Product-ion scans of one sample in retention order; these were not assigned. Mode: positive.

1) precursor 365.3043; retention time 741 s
|| m/z || Abundance ||
|| 127.0434 || 0.07 ||
|| 132.0881 || 0.04 ||
|| 159.9680 || 0.07 ||
|| 178.9878 || 0.05 ||
|| 184.0689 || 0.06 ||
|| 189.1581 || 0.06 ||
|| 219.1637 || 0.03 ||
|| 226.9539 || 0.04 ||
|| 243.1006 || 0.06 ||
|| 265.2710 || 0.11 ||
|| 286.3103 || 0.04 ||
|| 303.2185 || 0.06 ||
|| 305.2457 || 0.06 ||
|| 309.2131 || 0.05 ||
|| 311.1678 || 0.05 ||
|| 321.1108 || 0.06 ||
|| 323.2362 || 0.07 ||
|| 325.2215 || 0.05 ||
|| 327.2273 || 0.06 ||
|| 332.2541 || 0.06 ||
|| 332.7041 || 0.07 ||
|| 345.2310 || 0.05 ||
|| 365.3026 || 1.00 ||

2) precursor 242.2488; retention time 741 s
|| m/z || Abundance ||
|| 97.1005 || 0.09 ||
|| 107.0835 || 0.08 ||
|| 115.9614 || 0.11 ||
|| 121.1050 || 0.08 ||
|| 146.1514 || 0.05 ||
|| 146.1923 || 0.05 ||
|| 146.9706 || 0.05 ||
|| 178.9638 || 0.11 ||
|| 181.1590 || 0.09 ||
|| 182.1729 || 0.08 ||
|| 187.1489 || 0.12 ||
|| 202.1311 || 0.05 ||
|| 203.1426 || 0.10 ||
|| 217.0446 || 0.10 ||
|| 217.1355 || 0.07 ||
|| 224.2443 || 0.09 ||
|| 240.1957 || 0.30 ||
|| 242.2479 || 1.00 ||

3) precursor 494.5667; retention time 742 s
|| m/z || Abundance ||
|| 136.0097 || 0.02 ||
|| 150.1255 || 0.03 ||
|| 172.0825 || 0.02 ||
|| 177.2057 || 0.02 ||
|| 186.0398 || 0.02 ||
|| 205.0930 || 0.02 ||
|| 210.1053 || 0.02 ||
|| 216.9362 || 0.02 ||
|| 240.2632 || 0.03 ||
|| 242.2861 || 0.03 ||
|| 264.2671 || 0.02 ||
|| 270.3058 || 0.04 ||
|| 281.8424 || 0.02 ||
|| 313.2038 || 0.02 ||
|| 354.2003 || 0.02 ||
|| 403.1854 || 0.02 ||
|| 407.2798 || 0.02 ||
|| 414.0795 || 0.02 ||
|| 428.2637 || 0.02 ||
|| 437.2467 || 0.02 ||
|| 449.1630 || 0.02 ||
|| 455.3166 || 0.02 ||
|| 459.3214 || 0.02 ||
|| 475.4727 || 0.02 ||
|| 480.1187 || 0.03 ||
|| 481.5720 || 0.03 ||
|| 490.9370 || 0.02 ||
|| 491.4354 || 0.02 ||
|| 492.3667 || 0.02 ||
|| 494.5659 || 1.00 ||

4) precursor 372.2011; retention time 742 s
|| m/z || Abundance ||
|| 96.0803 || 0.17 ||
|| 106.0706 || 0.10 ||
|| 110.0906 || 0.09 ||
|| 115.0866 || 0.10 ||
|| 138.1253 || 0.11 ||
|| 139.1359 || 0.47 ||
|| 140.1415 || 0.20 ||
|| 141.1449 || 0.08 ||
|| 148.1212 || 0.15 ||
|| 161.1362 || 0.13 ||
|| 172.1163 || 0.15 ||
|| 173.1283 || 0.08 ||
|| 173.8938 || 0.09 ||
|| 184.0689 || 0.08 ||
|| 195.1055 || 0.13 ||
|| 200.0865 || 0.09 ||
|| 203.0801 || 0.08 ||
|| 206.2004 || 0.08 ||
|| 215.1751 || 0.10 ||
|| 221.1510 || 0.08 ||
|| 243.0725 || 0.16 ||
|| 260.0713 || 0.30 ||
|| 266.9982 || 0.07 ||
|| 273.2587 || 0.09 ||
|| 288.2905 || 0.08 ||
|| 297.1053 || 0.08 ||
|| 327.6739 || 0.11 ||
|| 329.2537 || 0.10 ||
|| 332.2897 || 0.19 ||
|| 338.0068 || 0.08 ||
|| 339.0028 || 0.09 ||
|| 369.3636 || 0.10 ||
|| 370.1558 || 0.07 ||
|| 370.2640 || 0.13 ||
|| 370.3533 || 0.18 ||
|| 372.1995 || 1.00 ||

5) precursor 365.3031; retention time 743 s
|| m/z || Abundance ||
|| 111.0784 || 0.08 ||
|| 153.1307 || 0.07 ||
|| 158.9630 || 0.09 ||
|| 182.9931 || 0.09 ||
|| 199.1796 || 0.06 ||
|| 211.0265 || 0.06 ||
|| 214.1458 || 0.08 ||
|| 224.1593 || 0.07 ||
|| 231.0679 || 0.09 ||
|| 234.7459 || 0.04 ||
|| 241.2393 || 0.07 ||
|| 243.2123 || 0.08 ||
|| 263.8564 || 0.06 ||
|| 264.2639 || 0.08 ||
|| 301.2050 || 0.08 ||
|| 309.2170 || 0.09 ||
|| 309.3239 || 0.07 ||
|| 320.2840 || 0.07 ||
|| 322.2745 || 0.08 ||
|| 333.3833 || 0.06 ||
|| 363.2389 || 0.06 ||
|| 363.3034 || 0.06 ||
|| 365.3029 || 1.00 ||

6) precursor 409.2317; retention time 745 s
|| m/z || Abundance ||
|| 86.0961 || 0.07 ||
|| 94.0237 || 0.05 ||
|| 124.9968 || 0.10 ||
|| 136.0699 || 0.06 ||
|| 137.0793 || 0.06 ||
|| 143.0235 || 0.05 ||
|| 156.1423 || 0.06 ||
|| 164.1000 || 0.07 ||
|| 167.9924 || 0.06 ||
|| 170.0649 || 0.06 ||
|| 173.0784 || 0.05 ||
|| 184.0715 || 0.18 ||
|| 192.1375 || 0.10 ||
|| 193.1476 || 0.07 ||
|| 194.9913 || 0.06 ||
|| 221.1745 || 0.06 ||
|| 222.1795 || 0.06 ||
|| 225.1553 || 0.05 ||
|| 228.0463 || 0.06 ||
|| 236.1614 || 0.07 ||
|| 250.1782 || 0.17 ||
|| 264.2654 || 0.10 ||
|| 266.1672 || 0.06 ||
|| 277.2039 || 0.06 ||
|| 280.0775 || 0.05 ||
|| 326.2089 || 0.08 ||
|| 329.2714 || 0.06 ||
|| 335.1549 || 0.05 ||
|| 349.7903 || 0.05 ||
|| 359.1537 || 0.06 ||
|| 362.1697 || 0.06 ||
|| 370.2550 || 0.06 ||
|| 396.2538 || 0.06 ||
|| 404.6889 || 0.05 ||
|| 406.3521 || 0.05 ||
|| 409.2311 || 1.00 ||

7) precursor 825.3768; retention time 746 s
|| m/z || Abundance ||
|| 107.9667 || 0.10 ||
|| 116.0527 || 0.15 ||
|| 146.9849 || 0.10 ||
|| 172.1156 || 0.26 ||
|| 173.1150 || 0.17 ||
|| 184.0735 || 0.23 ||
|| 198.9772 || 0.08 ||
|| 204.0908 || 0.10 ||
|| 226.9417 || 0.11 ||
|| 251.2350 || 0.12 ||
|| 262.9195 || 0.08 ||
|| 267.0565 || 0.12 ||
|| 285.0251 || 0.10 ||
|| 287.0196 || 0.10 ||
|| 294.2441 || 0.12 ||
|| 294.9444 || 0.09 ||
|| 323.9412 || 0.09 ||
|| 342.9351 || 0.10 ||
|| 382.0503 || 0.10 ||
|| 439.1293 || 1.00 ||
|| 440.1422 || 0.29 ||
|| 441.1277 || 0.46 ||
|| 442.1212 || 0.17 ||
|| 442.1485 || 0.14 ||
|| 443.1216 || 0.16 ||
|| 449.1836 || 0.12 ||
|| 452.5034 || 0.09 ||
|| 453.5089 || 0.09 ||
|| 466.2008 || 0.11 ||
|| 497.2890 || 0.11 ||
|| 555.9058 || 0.09 ||
|| 559.4918 || 0.10 ||
|| 686.6214 || 0.10 ||
|| 732.9828 || 0.12 ||
|| 756.8109 || 0.09 ||
|| 823.5535 || 0.10 ||

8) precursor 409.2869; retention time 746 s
|| m/z || Abundance ||
|| 114.9456 || 0.12 ||
|| 119.0875 || 0.16 ||
|| 128.0164 || 0.16 ||
|| 159.1232 || 0.11 ||
|| 163.0103 || 0.12 ||
|| 166.0634 || 0.13 ||
|| 173.1282 || 0.11 ||
|| 184.0739 || 0.45 ||
|| 185.0772 || 0.14 ||
|| 198.1303 || 0.12 ||
|| 206.1479 || 0.24 ||
|| 207.1529 || 0.16 ||
|| 215.1778 || 0.26 ||
|| 222.1731 || 0.16 ||
|| 226.2167 || 0.11 ||
|| 236.1596 || 0.12 ||
|| 237.1669 || 0.12 ||
|| 250.1780 || 0.27 ||
|| 251.1846 || 0.10 ||
|| 264.2663 || 0.30 ||
|| 266.1703 || 0.16 ||
|| 282.2779 || 0.28 ||
|| 302.2141 || 0.12 ||
|| 323.2212 || 0.14 ||
|| 336.2671 || 0.11 ||
|| 343.2221 || 0.11 ||
|| 348.2919 || 0.12 ||
|| 370.1210 || 0.11 ||
|| 370.2436 || 0.11 ||
|| 398.3364 || 0.13 ||
|| 399.3618 || 0.14 ||
|| 406.4284 || 0.10 ||
|| 407.2473 || 0.17 ||
|| 407.3356 || 0.14 ||
|| 407.3724 || 0.17 ||
|| 409.2865 || 1.00 ||

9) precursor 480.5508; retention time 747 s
|| m/z || Abundance ||
|| 116.0514 || 0.30 ||
|| 117.0574 || 0.07 ||
|| 138.1299 || 0.06 ||
|| 140.1431 || 0.08 ||
|| 156.1324 || 0.05 ||
|| 158.9651 || 0.05 ||
|| 172.1139 || 0.17 ||
|| 183.1114 || 0.06 ||
|| 191.1889 || 0.05 ||
|| 200.9556 || 0.06 ||
|| 204.0869 || 0.08 ||
|| 211.0870 || 0.05 ||
|| 215.9902 || 0.06 ||
|| 234.0314 || 0.06 ||
|| 245.9167 || 0.05 ||
|| 252.0432 || 0.05 ||
|| 252.1380 || 0.06 ||
|| 252.9825 || 0.06 ||
|| 256.3012 || 0.05 ||
|| 269.0154 || 0.05 ||
|| 285.0308 || 0.16 ||
|| 287.0231 || 0.08 ||
|| 308.9842 || 0.07 ||
|| 410.2892 || 0.05 ||
|| 415.2828 || 0.08 ||
|| 438.9634 || 0.05 ||
|| 439.1323 || 1.00 ||
|| 440.1368 || 0.26 ||
|| 441.1309 || 0.67 ||
|| 441.2053 || 0.05 ||
|| 442.1295 || 0.13 ||
|| 443.1238 || 0.13 ||
|| 478.2544 || 0.05 ||
|| 478.3452 || 0.11 ||
|| 478.4380 || 0.11 ||
|| 480.5471 || 0.40 ||

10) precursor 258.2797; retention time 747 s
|| m/z || Abundance ||
|| 121.0983 || 0.37 ||
|| 183.1384 || 0.33 ||
|| 214.1427 || 0.44 ||
|| 233.2114 || 0.26 ||
|| 233.9018 || 0.36 ||
|| 255.1173 || 0.21 ||
|| 258.2797 || 1.00 ||

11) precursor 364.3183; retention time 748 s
|| m/z || Abundance ||
|| 109.1029 || 0.10 ||
|| 136.9303 || 0.13 ||
|| 152.9533 || 0.10 ||
|| 158.9623 || 0.11 ||
|| 175.1346 || 0.07 ||
|| 184.0781 || 0.10 ||
|| 189.0431 || 0.11 ||
|| 195.9987 || 0.06 ||
|| 246.8946 || 0.08 ||
|| 264.2592 || 0.08 ||
|| 269.1519 || 0.14 ||
|| 281.8456 || 0.06 ||
|| 306.2839 || 0.15 ||
|| 317.8842 || 0.08 ||
|| 318.8962 || 0.09 ||
|| 324.8912 || 0.10 ||
|| 325.2021 || 0.11 ||
|| 334.9766 || 0.11 ||
|| 347.3307 || 0.09 ||
|| 362.2353 || 0.21 ||
|| 362.2721 || 0.11 ||
|| 364.3193 || 1.00 ||

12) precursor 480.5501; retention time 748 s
|| m/z || Abundance ||
|| 116.0492 || 0.06 ||
|| 117.0562 || 0.06 ||
|| 123.0796 || 0.05 ||
|| 140.1451 || 0.05 ||
|| 172.1134 || 0.26 ||
|| 204.1279 || 0.05 ||
|| 242.9726 || 0.04 ||
|| 252.9604 || 0.06 ||
|| 262.0490 || 0.05 ||
|| 267.0069 || 0.05 ||
|| 268.0131 || 0.04 ||
|| 269.0115 || 0.07 ||
|| 285.0420 || 0.04 ||
|| 287.0139 || 0.05 ||
|| 288.9259 || 0.05 ||
|| 306.0945 || 0.04 ||
|| 325.1926 || 0.04 ||
|| 331.8985 || 0.04 ||
|| 351.0720 || 0.04 ||
|| 396.1489 || 0.04 ||
|| 398.1936 || 0.05 ||
|| 399.1989 || 0.04 ||
|| 424.1250 || 0.05 ||
|| 424.1567 || 0.05 ||
|| 439.0719 || 0.04 ||
|| 439.1332 || 1.00 ||
|| 440.1324 || 0.36 ||
|| 441.1307 || 0.44 ||
|| 441.4480 || 0.04 ||
|| 442.1311 || 0.15 ||
|| 443.1317 || 0.06 ||
|| 460.3710 || 0.04 ||
|| 464.5138 || 0.04 ||
|| 465.3463 || 0.06 ||
|| 478.3396 || 0.06 ||
|| 480.5487 || 0.43 ||

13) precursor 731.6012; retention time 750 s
|| m/z || Abundance ||
|| 123.1194 || 0.10 ||
|| 134.0979 || 0.09 ||
|| 134.9996 || 0.09 ||
|| 150.0993 || 0.08 ||
|| 150.1271 || 0.21 ||
|| 151.1301 || 0.09 ||
|| 173.0209 || 0.09 ||
|| 184.0731 || 1.00 ||
|| 185.0768 || 0.12 ||
|| 203.0176 || 0.08 ||
|| 233.1477 || 0.09 ||
|| 243.9421 || 0.09 ||
|| 286.0274 || 0.08 ||
|| 296.9200 || 0.09 ||
|| 309.2958 || 0.08 ||
|| 375.9406 || 0.08 ||
|| 382.7510 || 0.08 ||
|| 404.8333 || 0.08 ||
|| 425.3075 || 0.10 ||
|| 469.2139 || 0.07 ||
|| 474.9476 || 0.07 ||
|| 480.0182 || 0.08 ||
|| 485.9227 || 0.09 ||
|| 539.9928 || 0.08 ||
|| 553.4457 || 0.10 ||
|| 554.4760 || 0.08 ||
|| 564.6303 || 0.09 ||
|| 589.5569 || 0.17 ||
|| 590.5510 || 0.07 ||
|| 591.1086 || 0.08 ||
|| 591.5729 || 0.12 ||
|| 592.5611 || 0.08 ||
|| 605.5400 || 0.09 ||
|| 661.8595 || 0.09 ||
|| 727.4771 || 0.09 ||
|| 731.6113 || 0.22 ||

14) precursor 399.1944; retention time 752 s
|| m/z || Abundance ||
|| 116.0543 || 0.26 ||
|| 117.9631 || 0.09 ||
|| 118.0496 || 0.08 ||
|| 129.9876 || 0.09 ||
|| 133.1033 || 0.09 ||
|| 171.0059 || 0.05 ||
|| 171.9676 || 0.06 ||
|| 172.1147 || 1.00 ||
|| 173.1179 || 0.18 ||
|| 174.1143 || 0.11 ||
|| 180.1853 || 0.10 ||
|| 184.0704 || 0.08 ||
|| 189.0979 || 0.09 ||
|| 192.9183 || 0.08 ||
|| 200.1272 || 0.09 ||
|| 253.1885 || 0.06 ||
|| 261.1286 || 0.11 ||
|| 265.1932 || 0.10 ||
|| 267.8965 || 0.11 ||
|| 268.0594 || 0.07 ||
|| 271.2425 || 0.08 ||
|| 271.9443 || 0.13 ||
|| 336.9904 || 0.12 ||
|| 349.9842 || 0.12 ||
|| 360.3053 || 0.12 ||
|| 364.3055 || 0.07 ||
|| 368.0109 || 0.12 ||
|| 368.2095 || 0.09 ||
|| 368.9872 || 0.13 ||
|| 370.8875 || 0.08 ||
|| 378.0044 || 0.09 ||
|| 378.9412 || 0.07 ||
|| 384.3102 || 0.06 ||
|| 396.2899 || 0.07 ||
|| 397.3047 || 0.08 ||
|| 399.1939 || 0.15 ||

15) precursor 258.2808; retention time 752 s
|| m/z || Abundance ||
|| 146.9850 || 0.32 ||
|| 149.0091 || 0.33 ||
|| 216.0869 || 0.25 ||
|| 217.0739 || 0.18 ||
|| 225.1556 || 0.29 ||
|| 228.1818 || 0.32 ||
|| 232.0915 || 0.26 ||
|| 234.8557 || 0.30 ||
|| 245.1124 || 0.18 ||
|| 256.2589 || 0.29 ||
|| 256.3046 || 0.22 ||
|| 258.2794 || 1.00 ||

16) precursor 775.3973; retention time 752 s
|| m/z || Abundance ||
|| 116.0534 || 0.14 ||
|| 117.0570 || 0.06 ||
|| 172.1152 || 0.69 ||
|| 173.1159 || 0.13 ||
|| 174.9583 || 0.05 ||
|| 184.0719 || 0.10 ||
|| 185.0801 || 0.09 ||
|| 186.0751 || 0.04 ||
|| 216.9274 || 0.11 ||
|| 217.9339 || 0.05 ||
|| 237.1855 || 0.05 ||
|| 243.1099 || 0.04 ||
|| 290.0130 || 0.07 ||
|| 322.9179 || 0.05 ||
|| 323.2613 || 0.05 ||
|| 354.8972 || 0.05 ||
|| 363.2920 || 0.04 ||
|| 364.3131 || 0.04 ||
|| 366.3139 || 0.06 ||
|| 383.0939 || 0.05 ||
|| 397.1302 || 0.05 ||
|| 398.4321 || 0.05 ||
|| 399.1902 || 1.00 ||
|| 399.8078 || 0.05 ||
|| 400.1953 || 0.13 ||
|| 401.1942 || 0.11 ||
|| 402.2788 || 0.08 ||
|| 406.9425 || 0.05 ||
|| 421.3113 || 0.06 ||
|| 430.8417 || 0.04 ||
|| 441.8874 || 0.05 ||
|| 529.1065 || 0.05 ||
|| 587.3842 || 0.06 ||
|| 606.5370 || 0.06 ||
|| 712.0836 || 0.05 ||
|| 771.5004 || 0.05 ||

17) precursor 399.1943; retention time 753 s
|| m/z || Abundance ||
|| 116.0530 || 0.17 ||
|| 117.0544 || 0.05 ||
|| 135.0020 || 0.04 ||
|| 162.9444 || 0.02 ||
|| 172.1153 || 1.00 ||
|| 173.1197 || 0.08 ||
|| 173.8964 || 0.01 ||
|| 174.1112 || 0.07 ||
|| 182.0602 || 0.01 ||
|| 184.0716 || 0.01 ||
|| 197.9708 || 0.02 ||
|| 233.1873 || 0.02 ||
|| 264.2654 || 0.01 ||
|| 266.9332 || 0.02 ||
|| 273.1732 || 0.01 ||
|| 295.1943 || 0.01 ||
|| 317.2106 || 0.01 ||
|| 324.2246 || 0.02 ||
|| 329.3187 || 0.02 ||
|| 347.9840 || 0.02 ||
|| 349.9991 || 0.02 ||
|| 354.9423 || 0.01 ||
|| 359.2785 || 0.02 ||
|| 359.9935 || 0.04 ||
|| 360.1202 || 0.02 ||
|| 368.9851 || 0.02 ||
|| 378.0058 || 0.03 ||
|| 378.9915 || 0.02 ||
|| 381.3275 || 0.02 ||
|| 396.3533 || 0.01 ||
|| 396.4365 || 0.02 ||
|| 397.2492 || 0.02 ||
|| 399.1938 || 0.13 ||

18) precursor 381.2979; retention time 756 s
|| m/z || Abundance ||
|| 118.0452 || 0.04 ||
|| 120.0473 || 0.03 ||
|| 122.0925 || 0.05 ||
|| 133.1033 || 0.03 ||
|| 153.0346 || 0.03 ||
|| 173.1257 || 0.04 ||
|| 174.1100 || 0.04 ||
|| 175.1084 || 0.03 ||
|| 175.9521 || 0.03 ||
|| 193.1257 || 0.04 ||
|| 215.1488 || 0.04 ||
|| 226.9449 || 0.03 ||
|| 245.9637 || 0.04 ||
|| 265.1316 || 0.03 ||
|| 340.7308 || 0.05 ||
|| 341.0321 || 0.04 ||
|| 359.3312 || 0.04 ||
|| 362.2912 || 0.03 ||
|| 378.1821 || 0.02 ||
|| 379.3029 || 0.04 ||
|| 379.3480 || 0.02 ||
|| 381.2971 || 1.00 ||

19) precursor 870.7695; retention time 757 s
|| m/z || Abundance ||
|| 116.0536 || 0.07 ||
|| 161.0572 || 0.07 ||
|| 172.1144 || 0.08 ||
|| 173.1126 || 0.14 ||
|| 185.0665 || 0.08 ||
|| 197.9736 || 0.06 ||
|| 216.9214 || 0.06 ||
|| 270.9775 || 0.06 ||
|| 285.2035 || 0.08 ||
|| 301.9238 || 0.06 ||
|| 312.9678 || 0.06 ||
|| 330.9820 || 0.08 ||
|| 337.1060 || 0.07 ||
|| 339.2079 || 0.06 ||
|| 341.2061 || 0.05 ||
|| 343.2187 || 0.05 ||
|| 364.9287 || 0.06 ||
|| 401.1898 || 0.09 ||
|| 441.1287 || 0.07 ||
|| 462.2220 || 0.06 ||
|| 491.3117 || 0.06 ||
|| 494.0461 || 0.05 ||
|| 494.4930 || 0.07 ||
|| 494.5666 || 1.00 ||
|| 495.5691 || 0.39 ||
|| 496.5708 || 0.20 ||
|| 497.5735 || 0.06 ||
|| 498.1464 || 0.05 ||
|| 512.2545 || 0.07 ||
|| 553.4924 || 0.06 ||
|| 577.7914 || 0.06 ||
|| 648.7971 || 0.06 ||
|| 689.6343 || 0.08 ||
|| 736.8356 || 0.07 ||
|| 756.1000 || 0.05 ||
|| 850.5695 || 0.07 ||

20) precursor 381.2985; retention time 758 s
|| m/z || Abundance ||
|| 109.0991 || 0.08 ||
|| 124.9992 || 0.07 ||
|| 158.1508 || 0.04 ||
|| 172.1145 || 0.04 ||
|| 174.1117 || 0.07 ||
|| 184.0716 || 0.08 ||
|| 211.1942 || 0.05 ||
|| 264.2704 || 0.09 ||
|| 315.2287 || 0.08 ||
|| 331.9604 || 0.05 ||
|| 332.2251 || 0.07 ||
|| 337.8495 || 0.06 ||
|| 343.2224 || 0.06 ||
|| 362.1815 || 0.06 ||
|| 365.3357 || 0.04 ||
|| 379.3132 || 0.08 ||
|| 381.2974 || 1.00 ||

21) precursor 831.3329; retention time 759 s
|| m/z || Abundance ||
|| 116.0531 || 0.13 ||
|| 118.0539 || 0.02 ||
|| 125.0049 || 0.02 ||
|| 140.1446 || 0.05 ||
|| 156.1401 || 0.02 ||
|| 172.1151 || 0.54 ||
|| 173.1172 || 0.06 ||
|| 174.1119 || 0.04 ||
|| 184.0739 || 0.10 ||
|| 204.0878 || 0.05 ||
|| 206.0890 || 0.02 ||
|| 236.0345 || 0.02 ||
|| 285.0269 || 0.04 ||
|| 287.0275 || 0.05 ||
|| 296.0326 || 0.02 ||
|| 351.1505 || 0.03 ||
|| 382.0628 || 0.07 ||
|| 393.2089 || 0.05 ||
|| 395.1978 || 0.04 ||
|| 415.1914 || 0.05 ||
|| 435.1569 || 0.02 ||
|| 437.8179 || 0.03 ||
|| 438.8596 || 0.02 ||
|| 439.0097 || 0.03 ||
|| 439.1331 || 1.00 ||
|| 439.2131 || 0.02 ||
|| 439.3911 || 0.03 ||
|| 440.1352 || 0.21 ||
|| 440.4364 || 0.03 ||
|| 441.1305 || 0.44 ||
|| 442.1358 || 0.07 ||
|| 443.1336 || 0.04 ||
|| 455.1383 || 0.02 ||
|| 652.5919 || 0.02 ||
|| 827.6946 || 0.02 ||
|| 829.6693 || 0.03 ||

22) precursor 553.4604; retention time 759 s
|| m/z || Abundance ||
|| 98.9805 || 0.05 ||
|| 116.0602 || 0.06 ||
|| 118.0496 || 0.07 ||
|| 164.1425 || 0.09 ||
|| 172.1134 || 0.08 ||
|| 184.8934 || 0.06 ||
|| 193.1589 || 0.08 ||
|| 226.9520 || 0.09 ||
|| 268.2582 || 0.06 ||
|| 271.1180 || 0.05 ||
|| 299.3462 || 0.06 ||
|| 329.2465 || 0.04 ||
|| 345.2348 || 0.05 ||
|| 354.1628 || 0.04 ||
|| 369.3637 || 0.06 ||
|| 373.3023 || 0.08 ||
|| 381.3897 || 0.04 ||
|| 412.3764 || 0.04 ||
|| 414.8714 || 0.07 ||
|| 415.1823 || 0.09 ||
|| 416.1898 || 0.09 ||
|| 417.1834 || 0.05 ||
|| 423.3440 || 0.05 ||
|| 461.8971 || 0.06 ||
|| 468.1543 || 0.08 ||
|| 475.4815 || 0.07 ||
|| 530.2608 || 0.09 ||
|| 534.3979 || 0.05 ||
|| 550.1779 || 0.04 ||
|| 550.5381 || 0.06 ||
|| 550.6265 || 0.13 ||
|| 551.3470 || 0.05 ||
|| 551.4437 || 0.07 ||
|| 551.4858 || 0.04 ||
|| 551.6281 || 0.08 ||
|| 553.4583 || 1.00 ||

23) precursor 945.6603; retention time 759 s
|| m/z || Abundance ||
|| 116.0542 || 0.07 ||
|| 117.0579 || 0.02 ||
|| 172.1152 || 0.16 ||
|| 173.1184 || 0.04 ||
|| 174.1134 || 0.02 ||
|| 211.1017 || 0.01 ||
|| 239.1235 || 0.01 ||
|| 243.0674 || 0.03 ||
|| 259.1033 || 0.01 ||
|| 300.1422 || 0.02 ||
|| 301.1500 || 0.02 ||
|| 329.8498 || 0.01 ||
|| 411.2657 || 0.01 ||
|| 413.2490 || 0.01 ||
|| 415.1882 || 1.00 ||
|| 416.1904 || 0.24 ||
|| 417.1843 || 0.10 ||
|| 418.1863 || 0.02 ||
|| 419.1709 || 0.01 ||
|| 420.8825 || 0.01 ||
|| 455.1272 || 0.01 ||
|| 552.3788 || 0.01 ||
|| 553.3023 || 0.01 ||
|| 553.5722 || 0.01 ||
|| 556.1177 || 0.01 ||
|| 558.2081 || 0.01 ||
|| 810.7485 || 0.01 ||

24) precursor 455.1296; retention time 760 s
|| m/z || Abundance ||
|| 109.0989 || 0.07 ||
|| 116.0518 || 0.09 ||
|| 135.1176 || 0.06 ||
|| 156.1375 || 0.15 ||
|| 167.9926 || 0.05 ||
|| 172.1140 || 0.15 ||
|| 173.1203 || 0.06 ||
|| 191.1396 || 0.05 ||
|| 191.9907 || 0.06 ||
|| 201.1562 || 0.06 ||
|| 204.0768 || 0.05 ||
|| 205.0931 || 0.07 ||
|| 219.0548 || 0.07 ||
|| 252.8783 || 0.06 ||
|| 256.9008 || 0.05 ||
|| 262.9488 || 0.06 ||
|| 266.0463 || 0.05 ||
|| 295.0268 || 0.06 ||
|| 308.2888 || 0.05 ||
|| 352.1059 || 0.07 ||
|| 379.2434 || 0.05 ||
|| 394.9876 || 0.06 ||
|| 395.1593 || 0.06 ||
|| 397.1620 || 0.06 ||
|| 411.1770 || 0.06 ||
|| 414.6508 || 0.05 ||
|| 415.1876 || 1.00 ||
|| 416.1934 || 0.18 ||
|| 417.1799 || 0.10 ||
|| 437.3558 || 0.06 ||
|| 452.4227 || 0.07 ||
|| 452.5169 || 0.14 ||
|| 453.2297 || 0.05 ||
|| 453.3252 || 0.07 ||
|| 453.4302 || 0.09 ||
|| 455.1281 || 0.06 ||

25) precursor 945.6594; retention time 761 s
|| m/z || Abundance ||
|| 116.0519 || 0.08 ||
|| 135.0009 || 0.01 ||
|| 156.1399 || 0.01 ||
|| 172.1152 || 0.19 ||
|| 173.1180 || 0.04 ||
|| 300.1424 || 0.02 ||
|| 415.1881 || 1.00 ||
|| 415.3037 || 0.01 ||
|| 415.4353 || 0.01 ||
|| 416.1909 || 0.30 ||
|| 417.1831 || 0.15 ||
|| 418.1877 || 0.03 ||
|| 522.5956 || 0.01 ||
|| 523.5981 || 0.01 ||
|| 553.4595 || 0.01 ||

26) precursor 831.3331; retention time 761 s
|| m/z || Abundance ||
|| 116.0533 || 0.21 ||
|| 135.0019 || 0.06 ||
|| 140.1450 || 0.11 ||
|| 146.9811 || 0.06 ||
|| 156.1399 || 0.06 ||
|| 172.1158 || 0.36 ||
|| 180.0490 || 0.06 ||
|| 184.0753 || 0.57 ||
|| 234.0343 || 0.06 ||
|| 236.0313 || 0.06 ||
|| 269.2271 || 0.06 ||
|| 287.0266 || 0.10 ||
|| 301.1392 || 0.07 ||
|| 337.0999 || 0.08 ||
|| 382.0598 || 0.12 ||
|| 415.1881 || 0.51 ||
|| 416.1892 || 0.10 ||
|| 434.1857 || 0.06 ||
|| 434.2811 || 0.06 ||
|| 439.1338 || 1.00 ||
|| 439.8897 || 0.06 ||
|| 440.1342 || 0.24 ||
|| 441.1299 || 0.69 ||
|| 443.1256 || 0.21 ||
|| 455.1281 || 0.06 ||
|| 461.8241 || 0.09 ||
|| 477.2186 || 0.06 ||
|| 503.1335 || 0.06 ||
|| 631.8260 || 0.07 ||
|| 635.4430 || 0.06 ||
|| 651.5676 || 0.07 ||
|| 772.8937 || 0.08 ||
|| 777.7758 || 0.08 ||
|| 811.1164 || 0.06 ||
|| 827.6941 || 0.10 ||
|| 829.6772 || 0.08 ||

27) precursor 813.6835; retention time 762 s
|| m/z || Abundance ||
|| 98.9843 || 0.02 ||
|| 118.0495 || 0.03 ||
|| 124.9999 || 0.06 ||
|| 128.1381 || 0.03 ||
|| 166.0686 || 0.02 ||
|| 172.1158 || 0.07 ||
|| 184.0730 || 1.00 ||
|| 185.0760 || 0.07 ||
|| 185.9881 || 0.03 ||
|| 200.9472 || 0.03 ||
|| 209.1197 || 0.03 ||
|| 264.2704 || 0.04 ||
|| 279.9776 || 0.02 ||
|| 281.0576 || 0.03 ||
|| 282.2667 || 0.04 ||
|| 283.1802 || 0.02 ||
|| 415.1866 || 0.09 ||
|| 416.1911 || 0.09 ||
|| 417.1899 || 0.07 ||
|| 418.1865 || 0.04 ||
|| 421.2415 || 0.02 ||
|| 421.3411 || 0.06 ||
|| 422.3500 || 0.03 ||
|| 441.1218 || 0.02 ||
|| 442.1256 || 0.02 ||
|| 473.3008 || 0.02 ||
|| 477.3316 || 0.02 ||
|| 510.5845 || 0.04 ||
|| 556.4974 || 0.03 ||
|| 558.4898 || 0.02 ||
|| 574.4616 || 0.03 ||
|| 632.6316 || 0.03 ||
|| 665.0016 || 0.03 ||
|| 794.6646 || 0.03 ||
|| 811.6768 || 0.04 ||
|| 813.6810 || 0.28 ||

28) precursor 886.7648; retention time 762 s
|| m/z || Abundance ||
|| 116.0557 || 0.11 ||
|| 135.0042 || 0.12 ||
|| 172.1167 || 0.13 ||
|| 173.1177 || 0.11 ||
|| 174.9582 || 0.15 ||
|| 226.9477 || 0.15 ||
|| 325.6772 || 0.10 ||
|| 330.9818 || 0.14 ||
|| 336.9317 || 0.13 ||
|| 350.3005 || 0.13 ||
|| 356.2968 || 0.12 ||
|| 357.2027 || 0.14 ||
|| 393.2133 || 0.11 ||
|| 394.2321 || 0.11 ||
|| 415.1928 || 0.11 ||
|| 417.1894 || 0.13 ||
|| 421.3418 || 0.11 ||
|| 455.1230 || 0.14 ||
|| 464.2135 || 0.12 ||
|| 492.1323 || 0.12 ||
|| 492.5342 || 0.12 ||
|| 492.9848 || 0.17 ||
|| 493.5859 || 0.13 ||
|| 494.0149 || 0.11 ||
|| 494.5605 || 1.00 ||
|| 495.5679 || 0.51 ||
|| 495.9229 || 0.11 ||
|| 496.5528 || 0.10 ||
|| 498.1550 || 0.14 ||
|| 502.3436 || 0.11 ||
|| 541.8256 || 0.12 ||
|| 694.5082 || 0.19 ||
|| 754.5845 || 0.11 ||
|| 780.8146 || 0.12 ||
|| 794.7287 || 0.13 ||
|| 874.9682 || 0.11 ||

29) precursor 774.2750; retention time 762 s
|| m/z || Abundance ||
|| 117.0595 || 0.14 ||
|| 134.9972 || 0.10 ||
|| 156.1366 || 0.11 ||
|| 172.1147 || 0.62 ||
|| 184.0692 || 0.42 ||
|| 190.0596 || 0.12 ||
|| 197.9735 || 0.11 ||
|| 208.0681 || 0.10 ||
|| 220.9763 || 0.11 ||
|| 265.2546 || 0.11 ||
|| 288.0267 || 0.10 ||
|| 300.0040 || 0.11 ||
|| 336.1760 || 0.12 ||
|| 352.1015 || 0.29 ||
|| 354.1074 || 0.17 ||
|| 395.1613 || 0.23 ||
|| 397.1620 || 0.11 ||
|| 415.9117 || 0.10 ||
|| 416.1869 || 0.11 ||
|| 431.2918 || 0.11 ||
|| 455.1286 || 1.00 ||
|| 456.1283 || 0.21 ||
|| 457.1272 || 0.60 ||
|| 459.2188 || 0.10 ||
|| 465.9260 || 0.10 ||
|| 471.1090 || 0.26 ||
|| 472.1022 || 0.24 ||
|| 473.1037 || 0.16 ||
|| 474.1064 || 0.14 ||
|| 489.2360 || 0.11 ||
|| 501.0909 || 0.11 ||
|| 586.1562 || 0.14 ||
|| 631.5883 || 0.13 ||
|| 645.8195 || 0.11 ||
|| 772.4952 || 0.13 ||
|| 774.2679 || 0.25 ||

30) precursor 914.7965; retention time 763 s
|| m/z || Abundance ||
|| 116.0535 || 0.10 ||
|| 158.9626 || 0.11 ||
|| 234.9348 || 0.09 ||
|| 235.0264 || 0.14 ||
|| 242.9391 || 0.09 ||
|| 265.9617 || 0.10 ||
|| 315.0024 || 0.11 ||
|| 355.9550 || 0.11 ||
|| 365.0996 || 0.09 ||
|| 379.1734 || 0.11 ||
|| 381.3055 || 0.20 ||
|| 383.3001 || 0.10 ||
|| 385.2312 || 0.40 ||
|| 386.2150 || 0.18 ||
|| 386.9166 || 0.10 ||
|| 388.1978 || 0.11 ||
|| 405.2898 || 0.11 ||
|| 407.2072 || 0.09 ||
|| 464.9170 || 0.10 ||
|| 494.5630 || 0.24 ||
|| 495.5751 || 0.14 ||
|| 521.4434 || 0.10 ||
|| 522.5952 || 0.65 ||
|| 523.5969 || 0.16 ||
|| 524.6004 || 0.11 ||
|| 526.0526 || 0.10 ||
|| 526.2078 || 0.09 ||
|| 553.4597 || 1.00 ||
|| 554.4589 || 0.29 ||
|| 556.5303 || 0.09 ||
|| 584.1710 || 0.10 ||
|| 618.8369 || 0.09 ||
|| 646.8516 || 0.09 ||
|| 665.6124 || 0.12 ||
|| 727.0682 || 0.12 ||
|| 781.5839 || 0.12 ||

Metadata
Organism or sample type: Actinomyces naeslundii
Mass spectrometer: maXis
Material: bacterial culture extract
Time: 72 h
Medium: SHI medium
Data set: Actinomyces naeslundi oral isolate
